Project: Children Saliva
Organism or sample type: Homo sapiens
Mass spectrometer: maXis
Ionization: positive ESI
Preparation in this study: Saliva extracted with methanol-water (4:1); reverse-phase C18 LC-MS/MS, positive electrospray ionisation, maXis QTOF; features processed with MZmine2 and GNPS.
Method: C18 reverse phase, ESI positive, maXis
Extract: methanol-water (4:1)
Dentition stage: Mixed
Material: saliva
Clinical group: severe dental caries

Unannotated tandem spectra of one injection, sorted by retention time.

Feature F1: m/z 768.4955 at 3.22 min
133.0843 ... 100
161.1207 ... 34
221.1758 ... 68
268.9708 ... 39
336.2098 ... 38
340.2065 ... 34
379.1818 ... 53
390.7835 ... 56
396.2293 ... 55
503.2798 ... 36
508.7541 ... 36
515.0327 ... 35
589.7930 ... 53
591.4051 ... 57
645.7175 ... 60
655.3672 ... 37
721.5847 ... 50
723.4429 ... 38
729.5807 ... 40
730.9599 ... 52
752.9598 ... 42
765.1831 ... 65

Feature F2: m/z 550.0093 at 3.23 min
113.9627 ... 7
115.9593 ... 35
151.0871 ... 7
229.9140 ... 9
321.9280 ... 7
352.9475 ... 7
363.1748 ... 7
384.2472 ... 7
388.0741 ... 9
401.8136 ... 9
507.9655 ... 7
509.9928 ... 9
522.1569 ... 8
526.5103 ... 10
526.9932 ... 100
527.0917 ... 7
527.4958 ... 32
527.9891 ... 10
529.9812 ... 7
538.5030 ... 30
546.3507 ... 7
550.0074 ... 8

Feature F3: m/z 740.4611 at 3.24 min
131.0708 ... 19
177.1262 ... 16
239.0929 ... 25
244.8702 ... 11
267.1773 ... 14
292.0107 ... 16
423.7770 ... 20
460.1075 ... 11
469.9729 ... 15
504.1350 ... 12
518.8945 ... 18
519.9092 ... 14
534.7170 ... 12
560.1129 ... 19
590.6193 ... 13
624.8676 ... 14
648.9780 ... 11
652.1583 ... 21
665.6476 ... 19
721.4796 ... 11
723.4443 ... 14
740.4692 ... 100

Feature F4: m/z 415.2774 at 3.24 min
87.0473 ... 38
89.0604 ... 35
133.0857 ... 100
140.0688 ... 19
157.0873 ... 26
175.0959 ... 30
177.1137 ... 36
221.1498 ... 28
232.0665 ... 24
241.1446 ... 18
265.1696 ... 23
309.2124 ... 24
327.1843 ... 20
353.1645 ... 25
353.2097 ... 59
356.2438 ... 20
367.7995 ... 17
386.2560 ... 26
405.3818 ... 26
406.7703 ... 58
407.7513 ... 37
413.7193 ... 28

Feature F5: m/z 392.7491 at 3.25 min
89.0600 ... 83
124.0754 ... 16
131.0719 ... 10
133.0860 ... 100
134.0889 ... 25
177.1126 ... 87
199.1310 ... 11
206.9821 ... 8
207.0958 ... 11
210.1142 ... 9
221.1392 ... 16
221.1538 ... 17
254.1487 ... 11
265.1634 ... 22
276.9132 ... 8
309.1902 ... 11
353.2141 ... 15
362.7359 ... 9
384.2047 ... 10
384.2340 ... 45
384.7290 ... 24
385.2389 ... 10

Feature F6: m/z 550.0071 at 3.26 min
113.9774 ... 14
115.9580 ... 67
133.9697 ... 24
184.9593 ... 11
228.8997 ... 16
244.0790 ... 10
246.9222 ... 12
259.8936 ... 14
259.9170 ... 12
260.8667 ... 16
318.3587 ... 13
321.9230 ... 26
375.4518 ... 12
377.8718 ... 11
408.9618 ... 12
453.9400 ... 18
496.4919 ... 25
527.0042 ... 100
527.4981 ... 28
528.7624 ... 11
538.5137 ... 19
539.4958 ... 17

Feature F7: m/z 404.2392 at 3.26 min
87.0460 ... 7
89.0601 ... 47
133.0854 ... 100
153.0808 ... 6
175.0981 ... 9
175.1356 ... 7
177.1141 ... 24
221.1447 ... 9
243.1477 ... 7
253.0180 ... 9
254.1455 ... 17
277.0917 ... 11
335.2284 ... 8
340.7045 ... 11
341.1762 ... 6
381.2210 ... 7
382.1906 ... 8
391.2024 ... 6
395.2202 ... 34
395.7296 ... 12
396.2225 ... 18
396.7175 ... 7

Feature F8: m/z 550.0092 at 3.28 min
113.9627 ... 42
115.9599 ... 89
129.9906 ... 14
133.9660 ... 47
199.9212 ... 14
222.1198 ... 15
228.9231 ... 15
248.9168 ... 12
260.8893 ... 16
300.8619 ... 17
321.9298 ... 34
375.2262 ... 14
443.9892 ... 14
465.5469 ... 16
526.9956 ... 100
527.2907 ... 16
527.4955 ... 27
528.0091 ... 14
528.9894 ... 18
538.0135 ... 12
538.5030 ... 16
539.1017 ... 18

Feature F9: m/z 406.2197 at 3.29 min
89.0577 ... 85
89.1041 ... 11
133.0855 ... 100
134.0896 ... 27
155.0985 ... 16
177.0889 ... 8
177.1142 ... 45
199.1186 ... 14
221.1411 ... 12
230.1460 ... 8
238.1077 ... 7
239.0205 ... 10
265.1675 ... 9
266.1612 ... 8
312.9281 ... 8
318.7993 ... 7
336.8063 ... 8
383.1941 ... 11
384.2310 ... 7
403.7455 ... 12
404.3400 ... 6
406.2138 ... 13

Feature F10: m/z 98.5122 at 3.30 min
77.9965 ... 17
79.0884 ... 2
86.0066 ... 15
87.0035 ... 100
87.8795 ... 7
89.9385 ... 7

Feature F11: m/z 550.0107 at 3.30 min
113.9639 ... 14
115.9597 ... 33
133.9682 ... 14
134.9769 ... 9
148.0088 ... 11
204.9559 ... 9
209.9095 ... 12
229.9251 ... 15
236.9679 ... 9
256.9557 ... 10
297.9533 ... 9
367.9553 ... 12
460.1637 ... 14
488.2538 ... 11
504.8689 ... 12
505.8744 ... 10
510.2172 ... 12
526.9940 ... 100
527.4951 ... 16
527.9844 ... 14
538.4934 ... 21
538.9852 ... 18

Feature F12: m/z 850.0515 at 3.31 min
179.0680 ... 11
236.9529 ... 8
247.0025 ... 6
261.9698 ... 7
359.9447 ... 8
517.0722 ... 7
563.9795 ... 17
609.7911 ... 6
635.9594 ... 6
642.7688 ... 6
655.9631 ... 6
655.9949 ... 8
675.9709 ... 25
685.0690 ... 8
750.9084 ... 6
775.3304 ... 10
785.1140 ... 8
791.0193 ... 8
808.0055 ... 100
808.9263 ... 6
809.0131 ... 25
850.0406 ... 44

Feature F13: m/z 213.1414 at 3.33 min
111.0356 ... 8
125.9883 ... 4
127.0335 ... 10
129.0430 ... 4
131.9274 ... 8
143.9959 ... 6
146.0406 ... 8
149.9372 ... 3
149.9995 ... 2
170.9132 ... 1
172.9546 ... 5
173.9884 ... 4
177.0920 ... 5
179.0978 ... 12
195.0929 ... 6
195.1321 ... 9
196.1310 ... 4
197.1138 ... 4
213.1417 ... 100

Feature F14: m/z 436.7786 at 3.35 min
89.0600 ... 100
91.0656 ... 6
133.0857 ... 51
134.0905 ... 16
144.0773 ... 9
175.1088 ... 6
177.1137 ... 40
199.1271 ... 7
221.1379 ... 32
222.1405 ... 9
239.1540 ... 10
244.1540 ... 7
265.1722 ... 18
286.8224 ... 6
306.0441 ... 8
309.1923 ... 24
372.2651 ... 6
384.2307 ... 7
406.2600 ... 12
428.2641 ... 29
428.8553 ... 6
434.3024 ... 6

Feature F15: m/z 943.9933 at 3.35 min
140.0701 ... 23
271.9385 ... 35
287.9499 ... 21
338.9264 ... 10
356.8281 ... 5
454.0914 ... 7
507.1731 ... 17
510.9128 ... 11
550.9812 ... 20
655.5325 ... 12
673.6923 ... 16
733.9716 ... 21
765.8127 ... 13
774.4371 ... 16
776.6937 ... 18
836.3568 ... 8
854.7925 ... 16
899.1309 ... 24
900.6505 ... 20
911.4410 ... 8
918.0157 ... 24
943.9885 ... 100

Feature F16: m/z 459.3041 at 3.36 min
89.0607 ... 88
133.0829 ... 72
177.1108 ... 100
178.1234 ... 30
221.1390 ... 27
283.0605 ... 37
309.1935 ... 30
328.2422 ... 38
332.8982 ... 32
343.9644 ... 35
359.1958 ... 27
383.9293 ... 38
390.2029 ... 31
394.8316 ... 37
401.2099 ... 33
418.0651 ... 31
425.7248 ... 29
428.4008 ... 33
434.8992 ... 33
450.2471 ... 46
456.7319 ... 27
457.7248 ... 29

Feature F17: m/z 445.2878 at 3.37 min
89.0608 ... 27
115.9646 ... 14
133.0860 ... 100
177.1146 ... 20
179.1114 ... 15
190.9287 ... 17
195.1229 ... 14
199.1224 ... 14
221.1417 ... 67
228.8888 ... 15
229.1243 ... 17
232.1332 ... 20
249.8520 ... 17
312.8738 ... 15
391.1712 ... 14
421.9914 ... 14
425.8257 ... 15
428.2611 ... 74
436.7711 ... 97
437.2776 ... 35
439.2473 ... 41
440.2479 ... 16

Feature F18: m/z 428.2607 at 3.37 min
89.0595 ... 100
90.0625 ... 16
131.0684 ... 21
133.0878 ... 21
134.0920 ... 13
161.1280 ... 14
168.0774 ... 14
177.1073 ... 25
178.1103 ... 12
199.1239 ... 27
221.1383 ... 38
223.7979 ... 15
242.7930 ... 11
243.1572 ... 12
265.1768 ... 17
283.1796 ... 10
311.0847 ... 14
384.7605 ... 8
394.9869 ... 12
403.3336 ... 10
405.2720 ... 12
410.1965 ... 10

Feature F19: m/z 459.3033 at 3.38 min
133.0890 ... 100
177.1063 ... 94
219.8429 ... 46
256.8889 ... 39
265.1717 ... 78
267.2590 ... 69
323.0855 ... 50
333.1100 ... 50
351.9919 ... 31
368.7693 ... 43
383.9901 ... 51
385.1200 ... 40
395.9623 ... 35
397.2486 ... 33
413.0111 ... 35
413.1642 ... 46
427.8221 ... 45
436.7859 ... 85
441.9985 ... 52
450.7913 ... 46
451.2904 ... 61
457.2385 ... 84

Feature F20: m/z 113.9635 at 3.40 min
90.9437 ... 4
113.9637 ... 100

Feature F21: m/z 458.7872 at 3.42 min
89.0590 ... 100
107.1089 ... 22
133.0818 ... 49
169.1225 ... 24
177.1124 ... 58
180.9817 ... 22
215.0797 ... 21
221.1430 ... 31
245.9724 ... 23
257.1718 ... 26
279.1357 ... 19
281.0174 ... 30
284.1760 ... 29
291.0575 ... 20
291.9626 ... 25
327.2046 ... 18
337.1636 ... 35
391.1986 ... 23
400.2033 ... 25
415.2081 ... 25
418.1073 ... 23
418.9836 ... 41

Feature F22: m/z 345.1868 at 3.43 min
163.0754 ... 32
177.0876 ... 100
193.0769 ... 7
207.1004 ... 75
208.1005 ... 35
217.9603 ... 5
239.1213 ... 27
240.0097 ... 4
244.1117 ... 7
247.0037 ... 7
253.0072 ... 6
254.8981 ... 7
257.8971 ... 9
269.1416 ... 18
270.1415 ... 8
283.1475 ... 13
284.1571 ... 7
311.0814 ... 4
321.0189 ... 7
329.0881 ... 10
341.0894 ... 6
343.1065 ... 6

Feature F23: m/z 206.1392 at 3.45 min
90.9066 ... 56
96.9604 ... 44
111.0812 ... 50
115.9626 ... 52
144.0334 ... 68
158.0041 ... 27
158.9707 ... 50
165.0928 ... 49
165.9393 ... 27
167.0116 ... 45
170.1125 ... 15
177.0916 ... 100
186.9919 ... 63
188.0194 ... 60

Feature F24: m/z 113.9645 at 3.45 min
104.4119 ... 3
113.9623 ... 100

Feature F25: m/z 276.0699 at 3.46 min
131.0550 ... 5
161.0819 ... 5
167.0196 ... 21
168.0205 ... 7
169.0093 ... 9
176.1036 ... 5
185.0289 ... 9
187.0229 ... 60
204.0478 ... 19
205.0484 ... 6
228.0706 ... 6
230.0232 ... 6
230.0613 ... 35
232.0605 ... 9
234.0464 ... 5
238.0541 ... 20
256.0663 ... 51
257.0691 ... 8
257.1412 ... 5
258.0508 ... 9
274.0643 ... 7
276.0710 ... 100

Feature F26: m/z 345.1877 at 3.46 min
124.9950 ... 8
163.0726 ... 49
164.1936 ... 3
177.0876 ... 44
177.7834 ... 3
179.1735 ... 3
181.9614 ... 9
205.9432 ... 5
207.1002 ... 100
218.1123 ... 12
218.8672 ... 5
239.1241 ... 9
263.0514 ... 7
267.2628 ... 8
269.1334 ... 42
283.1569 ... 25
284.1384 ... 8

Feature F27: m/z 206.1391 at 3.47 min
95.0513 ... 18
103.0532 ... 19
104.9527 ... 9
113.9626 ... 23
177.0899 ... 35
182.0490 ... 16
184.9856 ... 13
185.0120 ... 18
187.0280 ... 24
189.0813 ... 12
191.8924 ... 19
194.9384 ... 11
195.0166 ... 26
206.1358 ... 100

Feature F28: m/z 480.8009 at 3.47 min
89.0602 ... 100
117.0908 ... 65
130.0833 ... 29
133.0844 ... 67
163.0756 ... 40
177.1092 ... 33
199.1246 ... 35
217.1171 ... 25
221.1348 ... 21
221.9548 ... 44
239.9418 ... 30
250.8516 ... 33
279.1558 ... 22
284.0086 ... 30
304.9273 ... 36
361.9356 ... 27
395.9822 ... 22
397.2330 ... 22
399.0108 ... 25
410.9053 ... 28
435.0239 ... 21
472.2850 ... 33

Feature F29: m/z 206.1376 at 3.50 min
137.0715 ... 16
157.0991 ... 2
160.0078 ... 12
164.9334 ... 11
165.9339 ... 9
194.0164 ... 16
206.1400 ... 100

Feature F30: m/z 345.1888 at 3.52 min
131.9239 ... 23
135.9215 ... 32
163.0741 ... 62
169.0848 ... 17
177.0900 ... 100
207.1001 ... 46
209.1069 ... 15
228.0850 ... 30
239.1220 ... 15
240.1273 ... 15
257.0523 ... 19
264.1843 ... 32
269.1368 ... 19
277.9023 ... 28
287.1229 ... 21
300.9259 ... 26
305.0381 ... 23
315.1828 ... 16
315.9955 ... 41
321.0658 ... 30
321.9227 ... 23
326.2354 ... 38
